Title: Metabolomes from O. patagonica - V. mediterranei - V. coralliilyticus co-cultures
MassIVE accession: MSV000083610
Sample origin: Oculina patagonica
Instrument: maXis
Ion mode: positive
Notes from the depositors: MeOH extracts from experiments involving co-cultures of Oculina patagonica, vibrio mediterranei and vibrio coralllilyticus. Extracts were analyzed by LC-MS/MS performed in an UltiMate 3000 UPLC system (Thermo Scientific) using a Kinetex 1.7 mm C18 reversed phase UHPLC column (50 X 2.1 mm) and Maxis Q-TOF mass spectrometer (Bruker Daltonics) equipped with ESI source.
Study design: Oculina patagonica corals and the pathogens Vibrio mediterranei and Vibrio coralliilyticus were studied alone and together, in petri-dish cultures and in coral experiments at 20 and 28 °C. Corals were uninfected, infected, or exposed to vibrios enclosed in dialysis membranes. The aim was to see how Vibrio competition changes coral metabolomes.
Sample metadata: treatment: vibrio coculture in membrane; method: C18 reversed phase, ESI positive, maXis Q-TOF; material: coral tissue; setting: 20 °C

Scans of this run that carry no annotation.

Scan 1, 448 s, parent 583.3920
175.130 16
196.864 14
274.176 14
300.258 13
411.991 15
447.174 13
478.357 16
505.327 16
558.020 27
583.396 100

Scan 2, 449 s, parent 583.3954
175.040 9
221.080 16
234.167 16
332.224 13
430.978 12
447.298 9
547.155 10
558.014 21
558.217 11
583.401 100

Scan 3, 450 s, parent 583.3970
177.120 7
197.145 10
225.087 9
255.176 10
270.239 6
273.186 8
366.991 6
540.010 6
558.036 12
583.398 100

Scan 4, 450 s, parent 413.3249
102.053 12
166.061 8
187.016 14
195.160 10
267.013 10
274.194 12
413.323 100

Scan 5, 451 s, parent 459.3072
113.002 46
199.139 49
199.163 65
207.030 52
289.213 38
318.139 58
380.270 38
441.300 40
442.053 36
457.363 100

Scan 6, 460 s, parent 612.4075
157.100 75
175.128 78
243.114 100
273.178 85
308.271 71
308.949 91
371.237 72
373.241 73
527.078 64
609.418 75

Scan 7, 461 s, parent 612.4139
157.116 15
193.122 11
233.182 13
298.079 9
353.217 11
430.306 10
457.295 8
558.025 26
566.162 9
612.415 100

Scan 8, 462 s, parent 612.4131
157.052 8
173.115 6
313.229 7
321.159 8
331.209 6
366.324 8
399.186 7
550.974 6
610.628 7
612.411 100

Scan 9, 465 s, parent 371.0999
149.047 14
267.000 100
268.001 25
268.993 17
281.056 29
285.009 89
286.018 12
299.059 29
300.061 25
303.022 15

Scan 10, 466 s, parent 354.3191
97.049 69
99.064 70
113.075 39
117.072 100
131.091 35
135.088 30
188.046 46
266.999 57
268.986 49
285.014 70

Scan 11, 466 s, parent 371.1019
167.057 16
267.000 100
268.001 23
268.978 22
281.051 37
283.032 19
285.010 99
286.016 18
299.064 67
300.068 21

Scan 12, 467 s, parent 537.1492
207.037 30
223.066 35
225.042 54
267.004 37
285.009 58
286.019 22
299.066 50
300.060 18
355.071 100
356.068 23

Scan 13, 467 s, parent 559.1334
223.066 9
225.054 12
226.062 11
227.046 11
288.004 8
358.062 6
360.291 6
361.025 8
418.157 6
559.129 100

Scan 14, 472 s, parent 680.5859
147.119 19
149.002 16
220.234 19
227.124 16
319.201 16
339.254 17
399.342 18
621.464 26
678.559 32
680.588 100

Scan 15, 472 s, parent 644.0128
126.025 14
262.256 34
280.265 24
500.485 63
518.495 53
519.497 16
641.440 100
641.943 81
642.443 44
644.016 32

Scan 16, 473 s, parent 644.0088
262.252 39
500.481 40
516.486 16
518.481 38
519.490 16
640.548 14
641.431 95
641.935 100
642.433 52
644.008 19

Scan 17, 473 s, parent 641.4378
105.072 12
123.120 7
262.251 11
266.227 7
309.210 8
500.482 13
518.100 7
518.488 20
519.502 13
641.435 100

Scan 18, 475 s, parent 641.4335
176.139 7
180.847 6
262.253 13
352.316 6
389.246 8
500.468 24
501.479 10
518.484 31
519.489 9
641.431 100

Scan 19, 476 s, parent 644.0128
122.109 14
126.017 13
137.071 15
500.484 22
501.487 15
518.502 39
519.487 22
641.437 100
641.950 85
642.458 22

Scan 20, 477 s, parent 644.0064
262.258 37
500.477 50
501.489 54
502.475 30
518.503 100
519.484 31
521.515 29
641.430 96
641.932 96
644.005 63

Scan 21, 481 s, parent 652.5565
129.092 19
161.141 16
209.196 24
242.146 17
250.118 17
339.253 21
351.315 18
398.364 24
650.532 32
652.547 100

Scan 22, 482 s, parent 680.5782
97.094 15
151.076 15
170.059 13
252.886 12
295.691 16
311.209 17
339.256 16
509.152 13
678.563 34
680.588 100

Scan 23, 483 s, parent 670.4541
108.085 17
214.051 16
310.318 19
528.518 33
546.519 27
547.531 19
622.023 24
623.034 38
668.536 24
670.459 100

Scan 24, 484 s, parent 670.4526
290.290 16
389.246 11
447.286 11
506.335 12
528.513 31
546.533 19
547.528 19
622.027 19
623.043 9
670.450 100

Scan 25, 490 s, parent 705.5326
107.088 15
109.059 16
170.033 18
184.075 60
184.104 18
188.045 100
295.191 16
422.199 15
480.974 15
643.489 16

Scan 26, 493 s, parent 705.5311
170.034 17
184.071 100
188.046 90
188.101 10
189.045 24
312.230 15
339.223 10
364.248 13
375.068 11
702.576 10

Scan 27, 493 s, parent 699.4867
181.098 47
184.073 100
251.128 37
268.833 58
334.316 37
414.894 33
671.459 41
695.517 46
696.598 46
697.525 37

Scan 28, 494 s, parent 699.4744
111.113 12
184.076 23
208.904 11
346.793 10
557.488 11
563.320 10
577.512 10
696.541 11
696.596 16
699.481 100

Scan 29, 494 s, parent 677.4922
116.079 45
117.100 48
175.132 70
284.804 45
311.254 46
339.243 100
377.329 45
394.733 46
397.326 57
674.543 57

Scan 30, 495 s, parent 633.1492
223.064 4
224.063 4
225.064 4
287.010 4
299.061 3
301.057 4
356.069 4
357.069 6
358.067 5
633.149 100

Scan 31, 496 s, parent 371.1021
265.022 12
267.004 52
267.996 13
268.976 19
281.052 21
283.027 11
285.011 100
286.013 18
287.014 12
299.063 29

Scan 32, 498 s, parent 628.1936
223.063 53
225.043 30
267.002 28
281.054 35
285.016 74
299.062 53
341.016 33
355.071 100
359.027 30
371.101 25

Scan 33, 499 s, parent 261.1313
123.085 15
124.906 4
164.104 10
183.094 10
206.052 7
261.133 100

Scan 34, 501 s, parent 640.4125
262.253 27
309.254 17
500.482 41
516.476 55
516.517 17
518.508 41
527.291 17
638.555 31
638.613 19
640.420 100

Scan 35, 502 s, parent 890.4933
102.101 19
143.085 11
193.083 12
289.976 17
305.987 100
306.982 25
451.272 12
496.129 12
513.200 17
588.377 12

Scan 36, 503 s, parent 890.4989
304.004 18
305.972 100
306.960 25
355.877 17
412.194 16
588.281 23
607.192 15
629.294 16
886.543 17
888.497 17

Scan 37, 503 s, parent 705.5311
109.065 16
178.905 16
184.072 64
188.044 100
237.232 20
265.087 18
320.086 16
402.781 19
592.522 17
703.505 15

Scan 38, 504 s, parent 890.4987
104.111 29
184.080 18
190.902 16
206.061 20
303.987 17
305.983 100
306.982 37
436.909 19
485.175 26
830.448 22

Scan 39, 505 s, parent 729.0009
157.124 10
184.072 21
190.904 10
306.280 8
309.337 11
331.204 9
371.230 8
375.940 9
397.346 8
728.994 100

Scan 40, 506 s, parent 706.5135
99.078 23
118.097 16
176.117 15
185.076 16
188.047 100
233.166 14
233.179 19
276.260 16
702.558 20
704.587 22

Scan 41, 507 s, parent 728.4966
190.907 77
262.144 73
302.127 67
315.197 74
360.780 100
376.302 92
391.086 69
393.284 77
413.350 67
537.501 67

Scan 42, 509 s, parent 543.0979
179.174 12
220.031 12
237.147 8
282.051 25
311.309 9
361.184 20
425.186 9
540.499 10
541.210 12
543.097 100

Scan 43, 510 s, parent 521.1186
207.033 43
223.065 50
225.040 100
281.049 46
299.063 41
300.065 23
305.150 22
361.195 39
362.193 22
363.194 21

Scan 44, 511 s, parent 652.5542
116.087 20
144.164 16
310.300 17
311.215 71
378.308 18
392.227 16
398.315 19
444.683 15
609.284 17
652.546 100

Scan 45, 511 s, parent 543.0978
128.068 4
137.098 6
203.016 5
225.058 5
227.046 3
283.266 3
286.258 4
300.071 7
343.107 3
543.104 100

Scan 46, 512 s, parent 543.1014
156.031 3
207.029 3
223.066 3
256.989 2
290.263 2
299.048 2
300.072 2
301.068 3
303.063 2
543.108 100

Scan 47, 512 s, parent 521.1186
149.046 16
167.056 19
207.035 29
223.067 51
225.045 100
281.052 43
282.060 16
299.065 81
300.061 35
301.060 24

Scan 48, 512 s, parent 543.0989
158.956 7
228.042 6
233.187 6
237.148 5
284.030 5
378.331 7
431.209 5
523.849 4
541.401 5
543.101 100

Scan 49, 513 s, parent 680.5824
109.067 15
173.130 14
255.166 14
339.267 13
340.258 17
398.320 14
677.578 19
678.523 19
678.591 17
680.583 100

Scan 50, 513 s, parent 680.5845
115.091 11
134.144 13
186.956 11
263.239 12
265.257 12
339.258 20
396.321 15
678.545 12
678.610 12
680.591 100

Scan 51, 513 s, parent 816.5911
146.982 32
163.149 21
184.072 71
197.060 23
349.273 26
633.514 30
635.518 22
757.507 100
758.518 22
816.585 32

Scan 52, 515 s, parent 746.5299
117.089 44
184.074 100
185.073 33
185.883 19
189.118 18
291.219 21
430.132 17
443.289 16
545.324 22
558.047 18

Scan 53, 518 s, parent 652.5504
129.102 14
151.142 12
162.016 16
164.920 13
187.151 12
237.226 14
309.209 17
311.234 22
385.269 11
652.545 100

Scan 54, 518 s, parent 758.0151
184.069 13
231.103 11
284.806 12
289.109 12
337.327 13
447.293 15
564.384 17
632.129 22
754.131 16
758.009 100

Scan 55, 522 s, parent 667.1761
167.058 34
225.042 43
239.096 31
285.011 34
341.018 80
342.019 26
355.071 26
359.031 100
360.028 25
429.091 26

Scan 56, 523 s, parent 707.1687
149.045 5
223.067 7
285.013 6
286.016 7
299.061 7
355.079 5
356.065 5
357.067 7
361.022 5
707.170 100

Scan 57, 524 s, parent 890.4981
184.076 15
257.926 12
303.977 11
305.984 100
384.743 14
392.041 13
588.270 20
605.524 11
888.496 11
890.503 60

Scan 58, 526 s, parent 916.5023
259.174 20
305.980 48
415.186 20
416.184 29
471.243 100
472.251 25
527.296 54
528.307 31
581.251 19
916.494 25

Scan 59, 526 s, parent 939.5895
97.062 10
262.984 5
268.813 5
269.822 5
349.279 6
417.188 5
420.762 6
428.388 5
640.887 5
939.597 100

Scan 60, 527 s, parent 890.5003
127.054 17
169.026 17
190.904 27
262.948 14
305.979 100
439.195 14
554.344 17
606.476 14
888.511 15
890.495 48

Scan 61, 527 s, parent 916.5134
232.946 14
259.162 15
303.993 17
305.982 100
306.988 13
307.988 15
323.007 12
471.239 13
527.311 16
916.504 31

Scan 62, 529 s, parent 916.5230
184.072 36
192.077 24
231.090 21
284.815 26
297.058 24
305.980 100
306.988 48
525.991 21
572.267 19
898.485 23

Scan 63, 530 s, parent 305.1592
151.031 66
165.066 76
215.173 84
225.148 100

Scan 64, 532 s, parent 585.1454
111.080 12
259.119 12
308.314 11
538.010 12
543.101 29
544.115 22
545.100 11
558.011 63
583.367 12
585.145 100

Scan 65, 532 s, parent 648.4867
97.102 11
140.037 100
173.077 12
209.195 10
248.852 11
392.253 25
408.823 10
552.863 12
646.432 15
646.952 24

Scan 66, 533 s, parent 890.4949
104.108 24
206.052 18
289.999 29
305.980 100
306.977 18
499.264 17
512.182 19
550.164 17
888.528 17
890.487 53

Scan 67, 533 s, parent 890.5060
173.134 24
187.015 18
305.985 100
306.981 84
307.988 22
583.490 19
610.921 18
619.477 21
749.416 20
813.413 20

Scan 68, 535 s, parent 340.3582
111.077 10
123.117 8
125.096 8
158.181 8
256.267 8
270.276 8
301.251 7
303.295 12
324.277 9
340.354 100

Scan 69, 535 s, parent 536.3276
253.040 50
254.044 19
255.051 14
282.261 13
282.291 20
309.106 100
310.109 46
318.789 14
365.170 89
366.174 16

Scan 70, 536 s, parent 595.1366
223.064 22
225.047 28
281.051 60
282.051 14
285.014 14
299.060 100
300.066 25
301.063 12
355.071 40
356.071 25

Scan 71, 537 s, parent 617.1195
224.063 4
225.046 6
226.047 4
227.040 6
283.044 4
301.061 6
357.065 5
358.074 4
539.996 4
617.116 100

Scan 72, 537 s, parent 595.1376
207.033 18
223.067 28
225.045 55
281.053 56
282.056 21
285.011 22
299.064 100
300.063 30
301.067 17
355.073 61

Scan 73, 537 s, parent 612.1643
223.065 97
225.041 76
281.052 71
285.009 35
297.082 20
299.063 89
300.063 28
355.069 100
356.068 28
357.067 24

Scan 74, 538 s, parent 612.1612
207.031 17
223.066 100
225.046 48
266.999 16
281.053 66
285.009 35
299.063 82
300.058 24
301.060 18
355.068 58

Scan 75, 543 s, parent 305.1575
188.023 95
207.983 42
303.155 100

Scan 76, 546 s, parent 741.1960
225.039 24
239.094 44
281.049 56
282.049 27
299.060 100
300.067 31
341.008 51
359.024 45
415.035 42
416.029 20

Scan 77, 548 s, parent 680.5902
97.092 16
129.055 18
148.001 18
241.191 15
248.969 19
284.806 14
290.826 21
400.210 15
457.136 17
680.583 100

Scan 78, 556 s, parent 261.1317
148.079 20
168.059 12
175.073 16
179.107 14
186.031 11
218.141 12
253.887 5
261.131 100

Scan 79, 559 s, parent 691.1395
223.059 13
225.050 8
226.045 12
299.060 12
301.062 9
302.061 8
356.079 10
357.072 18
358.084 10
691.130 100

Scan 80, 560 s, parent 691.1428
223.065 7
225.043 8
227.033 5
299.061 8
300.056 7
301.059 6
355.073 11
356.070 8
357.061 11
691.137 100

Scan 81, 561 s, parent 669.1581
223.062 33
225.040 71
225.066 31
266.998 38
281.052 69
285.012 51
299.062 100
355.065 96
356.071 28
622.019 32

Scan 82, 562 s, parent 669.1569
162.021 59
223.065 85
225.042 71
267.009 25
285.013 79
286.997 30
299.064 62
300.064 44
355.067 100
356.079 70

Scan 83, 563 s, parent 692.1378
126.020 22
148.004 26
190.900 11
208.035 7
224.060 8
300.064 11
301.057 9
357.073 9
408.211 9
692.137 100

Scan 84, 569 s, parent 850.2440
223.063 29
224.068 34
267.000 32
281.049 29
299.062 45
300.062 24
355.076 100
356.071 47
357.071 24
359.038 37

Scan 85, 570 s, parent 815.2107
149.047 28
167.055 30
221.087 23
239.096 40
281.051 35
285.009 31
299.061 86
355.067 100
356.072 46
415.059 24

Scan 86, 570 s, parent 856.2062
225.062 7
267.002 7
301.053 12
342.006 6
355.065 12
356.073 12
357.064 13
358.073 11
359.023 9
856.201 100

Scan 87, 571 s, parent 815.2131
221.082 23
239.097 48
267.003 21
281.049 44
285.015 24
299.059 55
341.012 20
355.069 100
356.065 27
359.031 27

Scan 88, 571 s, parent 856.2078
223.060 11
268.993 9
281.056 11
299.070 13
355.066 11
356.078 11
357.067 39
358.072 9
360.017 9
856.198 100

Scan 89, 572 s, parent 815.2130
167.057 19
221.073 17
239.094 23
281.054 25
299.061 82
355.071 100
356.085 16
359.035 33
415.032 21
417.040 16

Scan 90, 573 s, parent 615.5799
184.888 16
301.176 10
335.121 18
356.304 10
363.305 11
515.361 10
558.025 13
560.507 11
572.508 10
615.589 100

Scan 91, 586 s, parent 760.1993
223.062 16
225.041 12
281.047 15
283.046 14
285.001 13
299.061 34
355.079 100
356.068 18
429.094 13
757.958 11

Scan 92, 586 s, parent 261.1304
125.007 6
133.964 11
143.975 6
184.105 6
189.093 8
193.109 7
212.878 8
218.108 6
221.865 9
261.131 100

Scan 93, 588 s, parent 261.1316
117.950 72
119.961 100
144.079 47
162.037 42
173.110 52
184.090 44
192.874 61
216.912 82
224.103 56
234.064 48

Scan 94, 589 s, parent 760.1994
223.065 68
224.051 16
285.007 26
299.067 77
341.015 21
355.070 100
356.067 41
357.061 18
359.026 20
371.096 18

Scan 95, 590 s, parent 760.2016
223.063 32
225.036 24
281.053 39
297.088 34
299.066 74
300.070 23
355.073 100
356.077 24
359.033 27
371.099 26

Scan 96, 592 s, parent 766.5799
184.075 100
185.075 6
217.092 5
261.075 6
298.230 4
357.057 4
433.197 4
569.376 6
601.466 4
679.446 5

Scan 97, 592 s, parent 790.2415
184.073 100
299.055 15
355.083 17
359.020 20
371.110 20
417.183 17
430.869 13
563.057 14
621.383 15
621.424 18

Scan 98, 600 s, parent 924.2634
297.080 17
299.063 36
341.011 22
355.070 100
356.069 25
357.074 38
360.028 15
371.102 38
429.092 33
447.123 15

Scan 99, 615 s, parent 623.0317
393.962 27
455.977 20
457.978 14
475.995 15
477.983 31
540.006 100
540.997 18
558.010 32
621.404 22
623.024 97

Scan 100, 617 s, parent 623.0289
393.973 20
413.978 10
455.988 14
475.998 14
477.986 25
540.005 84
541.005 13
558.013 34
621.413 16
623.028 100

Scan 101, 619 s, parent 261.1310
133.974 7
142.998 8
147.086 10
175.109 13
176.072 14
189.001 10
192.874 8
202.114 8
246.903 11
261.128 100

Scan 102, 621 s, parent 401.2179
117.959 23
190.902 20
195.030 20
249.126 20
339.982 28
350.995 20
352.686 100
353.183 26
353.685 75
359.015 27

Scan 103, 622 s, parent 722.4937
495.267 16
496.269 10
551.334 17
552.335 7
607.392 13
608.405 5
663.453 9
664.464 5
685.438 100
686.446 4

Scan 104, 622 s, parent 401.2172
161.965 21
246.094 29
264.102 25
318.986 20
324.656 29
352.686 49
353.181 100
353.678 70
354.180 52
399.284 21

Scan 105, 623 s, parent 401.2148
115.964 27
117.958 13
264.064 14
264.113 15
266.965 22
319.987 15
339.967 16
352.688 100
353.175 46
353.679 25

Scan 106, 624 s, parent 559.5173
107.965 100
217.065 93
217.103 65
286.965 65
352.065 92
429.991 64
438.006 74
451.960 68
490.972 77
557.419 85

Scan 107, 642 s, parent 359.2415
174.140 4
190.970 11
207.011 9
300.140 11
357.173 8
357.227 6
359.244 100

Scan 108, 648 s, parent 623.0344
259.954 20
289.999 17
290.946 20
329.243 17
393.969 22
455.984 21
477.994 33
540.007 100
558.015 19
623.026 77

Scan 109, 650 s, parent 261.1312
134.072 9
143.968 9
149.978 12
174.086 12
205.129 8
220.123 13
238.880 6
242.127 8
259.122 8
261.129 100

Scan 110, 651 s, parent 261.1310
133.972 10
163.068 7
163.135 15
165.141 6
203.848 7
259.143 9
261.130 100

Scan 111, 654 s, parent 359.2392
128.960 20
184.977 10
185.047 20
217.878 17
229.123 10
293.121 10
315.038 10
338.103 18
359.240 100

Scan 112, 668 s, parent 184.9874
99.973 20
100.958 5
114.960 19
116.953 27
116.973 100
118.971 35
120.966 13
126.965 28
127.971 11
128.964 13

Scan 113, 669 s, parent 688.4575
148.001 19
184.984 17
194.989 19
280.944 19
313.182 19
406.196 100
407.201 27
408.183 24
647.003 18
688.449 57

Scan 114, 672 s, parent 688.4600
323.159 9
406.198 100
407.202 22
437.031 9
437.203 9
470.209 14
518.972 9
685.360 10
685.417 28
686.430 9

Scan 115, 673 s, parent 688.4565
275.919 9
367.182 10
377.027 10
385.218 11
406.195 100
406.247 10
407.200 29
438.989 10
546.941 11
629.436 9

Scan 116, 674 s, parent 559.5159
184.884 21
194.039 18
226.952 20
241.152 20
243.080 17
356.145 20
361.109 22
445.096 16
457.275 18
559.510 100

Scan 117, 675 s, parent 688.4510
226.957 14
279.010 14
287.131 18
341.978 14
397.146 15
406.201 100
407.198 32
408.201 23
409.189 18
688.457 82

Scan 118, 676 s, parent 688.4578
164.034 10
222.976 11
226.958 14
313.189 11
406.200 100
407.204 27
423.226 11
438.968 11
685.437 24
688.464 66
